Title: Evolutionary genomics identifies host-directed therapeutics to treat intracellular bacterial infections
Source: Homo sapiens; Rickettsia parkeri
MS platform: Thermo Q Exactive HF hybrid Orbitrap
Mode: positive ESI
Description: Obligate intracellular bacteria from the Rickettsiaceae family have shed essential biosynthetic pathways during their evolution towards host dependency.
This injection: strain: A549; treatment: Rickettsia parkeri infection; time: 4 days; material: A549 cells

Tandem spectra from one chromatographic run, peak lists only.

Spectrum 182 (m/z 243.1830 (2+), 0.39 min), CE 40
# peak_mz, Abundance
57.071, 0.036
58.066, 0.024
62.061, 0.164
81.071, 0.192
84.082, 0.090
95.086, 0.043
102.092, 1.000
106.066, 0.031
107.069, 0.037
123.117, 0.304
128.108, 0.034
243.183, 0.439
301.794, 0.026
302.197, 0.274
303.202, 0.026
418.506, 0.026
424.307, 0.054
429.981, 0.024

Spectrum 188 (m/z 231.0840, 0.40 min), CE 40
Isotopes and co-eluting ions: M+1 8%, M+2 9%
# peak_mz, Abundance
94.908, 0.017
104.859, 0.017
137.892, 0.018
231.084, 1.000

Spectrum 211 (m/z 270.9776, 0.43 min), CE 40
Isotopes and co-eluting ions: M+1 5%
# peak_mz, Abundance
135.003, 1.000

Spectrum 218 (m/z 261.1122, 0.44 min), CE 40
# peak_mz, Abundance
53.071, 0.110
217.106, 0.390
243.101, 1.000

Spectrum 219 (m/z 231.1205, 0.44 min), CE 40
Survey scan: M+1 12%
# peak_mz, Abundance
53.929, 0.018
72.082, 0.131
86.097, 0.027
97.040, 0.017
231.121, 1.000

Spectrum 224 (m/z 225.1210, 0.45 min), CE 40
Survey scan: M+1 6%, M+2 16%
# peak_mz, Abundance
55.894, 0.032
98.022, 0.034
102.129, 0.046
102.951, 0.035
165.092, 0.035
225.124, 1.000

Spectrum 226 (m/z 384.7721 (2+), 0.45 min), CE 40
# peak_mz, Abundance
58.066, 0.036
62.061, 0.059
81.071, 0.150
84.082, 0.152
95.086, 0.023
102.092, 1.000
103.095, 0.023
123.117, 0.173
128.107, 0.051
145.050, 0.060
202.108, 0.136
284.186, 0.032
302.197, 0.021
384.773, 0.779
585.376, 0.066

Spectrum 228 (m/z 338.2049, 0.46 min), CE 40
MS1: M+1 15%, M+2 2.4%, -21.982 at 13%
# peak_mz, Abundance
101.060, 0.007
244.788, 0.005
301.791, 0.018
338.206, 1.000

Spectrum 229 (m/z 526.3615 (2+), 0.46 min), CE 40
# peak_mz, Abundance
81.071, 0.136
84.082, 0.271
95.086, 0.024
102.092, 1.000
103.095, 0.024
123.117, 0.127
128.107, 0.049
145.050, 0.077
184.170, 0.033
202.107, 0.156
284.185, 0.039
285.183, 0.030
375.766, 0.045
526.362, 0.812
868.552, 0.060

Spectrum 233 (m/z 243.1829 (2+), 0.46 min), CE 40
# peak_mz, Abundance
57.071, 0.025
58.066, 0.021
62.061, 0.140
67.055, 0.035
70.066, 0.040
79.055, 0.025
81.071, 0.189
84.082, 0.094
95.086, 0.045
97.066, 0.021
102.092, 1.000
123.117, 0.256
128.108, 0.039
193.139, 0.041
226.180, 0.074
243.183, 0.488
302.196, 0.300
424.307, 0.040

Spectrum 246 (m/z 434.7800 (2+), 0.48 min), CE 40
# peak_mz, Abundance
60.614, 0.024
62.061, 0.066
67.055, 0.028
70.066, 0.023
74.097, 0.025
81.071, 0.258
84.082, 0.303
86.097, 0.031
88.113, 0.065
95.086, 0.058
99.045, 0.035
101.024, 0.031
102.092, 0.770
102.129, 0.041
123.117, 0.323
128.107, 0.052
143.094, 0.022
145.050, 0.208
178.485, 0.023
184.133, 0.029
202.108, 0.408
215.055, 0.024
228.123, 0.032
231.858, 0.024
234.179, 0.028
245.151, 0.028
284.186, 0.061
285.182, 0.035
334.728, 0.253
335.230, 0.059
384.736, 0.030
434.781, 1.000
623.294, 0.024
628.424, 0.028
655.472, 0.022
751.043, 0.024

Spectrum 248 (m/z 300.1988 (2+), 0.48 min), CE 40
# peak_mz, Abundance
57.071, 0.088
58.066, 0.092
62.061, 0.129
67.055, 0.064
70.066, 0.252
72.082, 0.040
81.071, 0.362
84.082, 0.218
85.065, 0.056
89.060, 0.293
95.086, 0.066
99.045, 0.194
102.092, 0.941
106.066, 0.081
115.040, 0.111
123.117, 0.494
128.107, 0.048
133.086, 0.120
143.094, 0.064
145.050, 0.157
159.066, 0.197
169.133, 0.095
177.112, 0.044
193.139, 0.781
193.640, 0.044
197.129, 0.067
202.108, 0.308
206.147, 0.040
216.123, 0.332
234.178, 0.050
250.156, 0.114
283.176, 0.282
300.199, 1.000
302.196, 0.144
324.216, 0.056
416.228, 0.088

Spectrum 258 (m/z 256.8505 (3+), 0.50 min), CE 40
# peak_mz, Abundance
55.345, 0.031
57.071, 0.065
58.066, 0.050
62.061, 0.096
67.055, 0.090
79.055, 0.048
80.937, 0.037
81.071, 0.340
84.082, 0.153
85.066, 0.065
95.086, 0.075
102.092, 1.000
103.096, 0.033
113.060, 0.046
121.102, 0.028
123.117, 0.495
128.107, 0.038
143.095, 0.044
145.050, 0.130
155.056, 0.030
164.612, 0.039
173.123, 0.050
193.139, 0.442
202.108, 0.298
206.148, 0.031
223.489, 0.053
233.347, 0.030
240.153, 0.047
240.197, 0.116
256.851, 0.120
293.191, 0.062
301.779, 0.063
302.197, 0.344
324.220, 0.039
345.193, 0.027
345.235, 0.144

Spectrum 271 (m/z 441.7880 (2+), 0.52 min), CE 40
# peak_mz, Abundance
62.061, 0.045
67.055, 0.037
79.055, 0.018
81.071, 0.260
84.082, 0.324
88.113, 0.019
95.086, 0.046
99.045, 0.094
102.092, 0.867
103.095, 0.022
110.097, 0.019
115.040, 0.071
123.117, 0.305
128.107, 0.043
145.050, 0.120
159.066, 0.140
166.160, 0.025
184.134, 0.023
184.170, 0.023
202.108, 0.246
216.123, 0.283
228.124, 0.019
234.178, 0.028
284.186, 0.063
285.183, 0.043
324.218, 0.023
334.728, 0.220
335.230, 0.066
441.789, 1.000
485.286, 0.022
585.377, 0.056
699.411, 0.038

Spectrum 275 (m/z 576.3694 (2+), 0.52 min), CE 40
# peak_mz, Abundance
81.071, 0.162
84.082, 0.318
88.113, 0.019
95.086, 0.022
99.045, 0.036
101.024, 0.013
102.092, 0.477
102.129, 0.020
110.097, 0.020
118.332, 0.010
123.117, 0.169
128.108, 0.033
144.087, 0.015
145.050, 0.161
166.160, 0.035
184.134, 0.016
184.170, 0.030
202.108, 0.344
228.123, 0.020
284.186, 0.064
284.684, 0.021
285.182, 0.058
301.796, 0.059
311.196, 0.015
324.218, 0.020
325.723, 0.011
367.259, 0.020
375.769, 0.043
385.273, 0.017
425.774, 0.017
476.318, 0.056
485.287, 0.040
576.371, 1.000
585.383, 0.014
868.556, 0.027
968.563, 0.031

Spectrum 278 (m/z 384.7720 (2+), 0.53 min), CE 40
# peak_mz, Abundance
57.071, 0.035
58.066, 0.085
59.050, 0.145
62.061, 0.076
67.055, 0.057
81.071, 0.291
84.082, 0.360
88.113, 0.047
95.086, 0.057
99.045, 0.066
102.092, 1.000
123.042, 0.124
123.117, 0.385
128.108, 0.046
137.058, 0.043
143.094, 0.100
145.050, 0.277
184.134, 0.054
193.139, 0.185
202.108, 0.506
203.112, 0.052
228.124, 0.042
243.147, 0.064
284.188, 0.073
284.685, 0.052
285.185, 0.049
301.786, 0.047
302.196, 0.037
317.880, 0.204
318.215, 0.119
324.218, 0.051
334.729, 0.047
345.239, 0.040
384.774, 0.478
485.286, 0.034
585.372, 0.076

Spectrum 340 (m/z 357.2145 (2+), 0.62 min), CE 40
# peak_mz, Abundance
55.019, 0.054
57.071, 0.044
58.066, 0.111
67.055, 0.069
69.071, 0.040
79.055, 0.039
81.071, 0.486
84.082, 0.343
87.045, 0.048
88.022, 0.055
95.086, 0.047
99.045, 0.500
102.092, 0.261
114.566, 0.086
115.040, 0.255
123.117, 0.583
140.143, 0.039
143.094, 0.361
145.050, 0.187
159.066, 0.646
176.092, 0.049
184.134, 0.060
202.108, 0.407
216.123, 1.000
217.127, 0.084
242.139, 0.039
250.155, 0.870
250.656, 0.165
263.162, 0.042
291.195, 0.047
301.792, 0.104
324.219, 0.040
357.215, 0.842
416.230, 0.190
417.234, 0.044
459.269, 0.042

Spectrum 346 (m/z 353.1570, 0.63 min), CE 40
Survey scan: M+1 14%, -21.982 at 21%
# peak_mz, Abundance
53.030, 0.020
137.058, 0.024
175.801, 0.023
301.798, 0.031
353.157, 1.000

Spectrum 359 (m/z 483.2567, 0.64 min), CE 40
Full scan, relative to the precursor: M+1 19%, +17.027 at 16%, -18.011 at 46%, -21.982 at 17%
# peak_mz, Abundance
59.050, 0.754
123.042, 0.484
156.963, 0.323
181.084, 0.407
189.093, 0.346
256.862, 0.320
301.793, 1.000
413.369, 0.366
483.255, 0.794

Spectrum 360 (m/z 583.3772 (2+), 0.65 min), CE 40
# peak_mz, Abundance
81.071, 0.253
81.093, 0.052
84.082, 0.415
92.934, 0.059
99.045, 0.112
102.092, 0.860
104.498, 0.054
123.117, 0.257
145.050, 0.109
147.074, 0.058
159.066, 0.068
166.159, 0.059
202.108, 0.215
208.821, 0.067
216.124, 0.205
230.863, 0.064
301.794, 0.071
304.299, 0.065
391.271, 0.057
457.794, 0.066
476.319, 0.100
583.380, 1.000
648.255, 0.060

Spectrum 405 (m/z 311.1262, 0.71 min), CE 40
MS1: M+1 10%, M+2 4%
# peak_mz, Abundance
111.044, 0.100
132.003, 0.085
142.939, 0.500
209.118, 0.211
237.112, 0.165
301.784, 0.248
311.127, 1.000

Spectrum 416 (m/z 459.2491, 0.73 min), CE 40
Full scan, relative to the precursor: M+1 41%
# peak_mz, Abundance
59.061, 0.729
87.995, 0.349
119.087, 1.000
126.851, 0.320
301.805, 0.551

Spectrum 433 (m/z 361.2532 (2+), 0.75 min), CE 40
# peak_mz, Abundance
51.095, 0.031
55.143, 0.030
57.071, 0.043
59.862, 0.028
62.061, 0.112
67.055, 0.059
79.055, 0.034
81.071, 0.202
84.082, 0.128
85.066, 0.034
95.086, 0.058
102.092, 0.590
109.102, 0.067
116.719, 0.029
123.117, 0.293
130.769, 0.031
136.465, 0.033
143.952, 0.039
148.719, 0.035
195.139, 0.068
202.108, 0.035
250.777, 0.028
298.202, 0.059
301.779, 0.067
302.196, 0.141
338.233, 0.392
361.254, 1.000
538.333, 0.042

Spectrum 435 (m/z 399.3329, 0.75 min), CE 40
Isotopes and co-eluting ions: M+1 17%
# peak_mz, Abundance
52.976, 0.021
59.061, 1.000
174.092, 0.022
301.784, 0.033
341.279, 0.023

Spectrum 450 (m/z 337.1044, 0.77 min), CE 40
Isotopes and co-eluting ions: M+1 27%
# peak_mz, Abundance
103.076, 0.037
301.799, 0.077
337.105, 1.000

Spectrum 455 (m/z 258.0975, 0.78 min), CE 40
# peak_mz, Abundance
93.058, 0.137
106.066, 0.437
186.058, 0.084
258.097, 1.000

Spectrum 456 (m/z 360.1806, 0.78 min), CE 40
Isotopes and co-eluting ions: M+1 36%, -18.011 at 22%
# peak_mz, Abundance
128.041, 0.982
200.817, 0.917
228.119, 1.000
268.737, 0.871
301.802, 0.875

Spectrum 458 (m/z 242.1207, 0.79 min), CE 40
# peak_mz, Abundance
106.066, 0.700
214.089, 0.054
236.082, 0.056
242.121, 1.000

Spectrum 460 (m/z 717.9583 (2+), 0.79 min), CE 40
# peak_mz, Abundance
102.092, 0.321
119.038, 0.106
123.117, 0.152
145.049, 0.163
202.108, 0.259
284.186, 0.137
297.858, 0.115
301.802, 0.174
410.475, 0.112
717.955, 1.000
1267.837, 0.148
1400.230, 0.134

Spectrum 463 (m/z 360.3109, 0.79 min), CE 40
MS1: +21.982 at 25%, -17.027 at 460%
# peak_mz, Abundance
69.065, 0.729
86.171, 0.909
92.374, 1.000
107.449, 0.973
252.485, 0.871
301.810, 0.949

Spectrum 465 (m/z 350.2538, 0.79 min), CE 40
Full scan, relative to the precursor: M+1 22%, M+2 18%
# peak_mz, Abundance
52.939, 0.143
54.027, 0.177
105.074, 0.829
133.105, 0.679
143.090, 0.213
171.120, 1.000
218.157, 0.248
267.732, 0.168
301.786, 0.218
350.254, 0.270

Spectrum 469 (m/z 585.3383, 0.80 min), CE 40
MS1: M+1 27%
# peak_mz, Abundance
81.071, 0.986
84.082, 0.344
95.087, 0.295
99.045, 0.575
102.092, 0.381
115.040, 0.339
123.117, 0.503
159.065, 0.339
188.871, 0.335
202.108, 0.393
216.124, 1.000
301.791, 0.839
371.219, 0.563
585.338, 0.754

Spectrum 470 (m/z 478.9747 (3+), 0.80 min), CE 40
# peak_mz, Abundance
102.092, 0.950
145.049, 0.969
155.107, 0.719
202.108, 0.996
210.878, 0.732
217.462, 0.676
478.977, 1.000
492.472, 0.665
778.013, 0.733

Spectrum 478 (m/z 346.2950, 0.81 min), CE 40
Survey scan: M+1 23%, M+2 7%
# peak_mz, Abundance
67.056, 0.461
80.949, 0.551
120.917, 0.464
242.165, 0.499
301.801, 1.000

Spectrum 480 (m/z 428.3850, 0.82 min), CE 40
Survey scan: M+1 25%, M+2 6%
# peak_mz, Abundance
88.113, 1.000
219.743, 0.037
301.791, 0.104
341.282, 0.073

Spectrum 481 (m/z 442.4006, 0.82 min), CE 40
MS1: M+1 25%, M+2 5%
# peak_mz, Abundance
60.082, 0.059
95.087, 0.057
102.128, 1.000
301.785, 0.108

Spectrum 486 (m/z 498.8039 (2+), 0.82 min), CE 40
# peak_mz, Abundance
81.071, 0.582
84.082, 0.708
99.045, 0.379
101.896, 0.099
102.092, 0.333
102.922, 0.093
115.039, 0.243
123.117, 0.769
145.050, 0.238
159.066, 0.511
166.160, 0.154
184.134, 0.172
202.108, 0.584
207.184, 0.080
216.123, 0.792
284.186, 0.111
291.194, 0.102
301.779, 0.193
301.814, 0.128
391.743, 0.612
392.245, 0.168
498.805, 1.000
501.916, 0.103
599.893, 0.098
699.402, 0.157

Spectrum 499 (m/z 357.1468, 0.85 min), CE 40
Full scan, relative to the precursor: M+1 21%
# peak_mz, Abundance
90.977, 0.180
220.936, 0.156
288.925, 0.163
301.800, 0.248
357.147, 1.000

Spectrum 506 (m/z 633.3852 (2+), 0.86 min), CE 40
# peak_mz, Abundance
117.985, 0.150
120.224, 0.151
122.003, 0.107
123.117, 0.235
145.050, 0.157
160.577, 0.103
188.557, 0.122
202.107, 0.333
208.470, 0.113
216.123, 0.175
301.793, 0.121
633.385, 1.000

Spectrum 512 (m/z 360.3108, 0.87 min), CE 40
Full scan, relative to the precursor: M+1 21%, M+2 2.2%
# peak_mz, Abundance
57.285, 0.586
111.655, 0.626
135.117, 0.716
191.178, 0.717
199.440, 0.632
301.803, 1.000
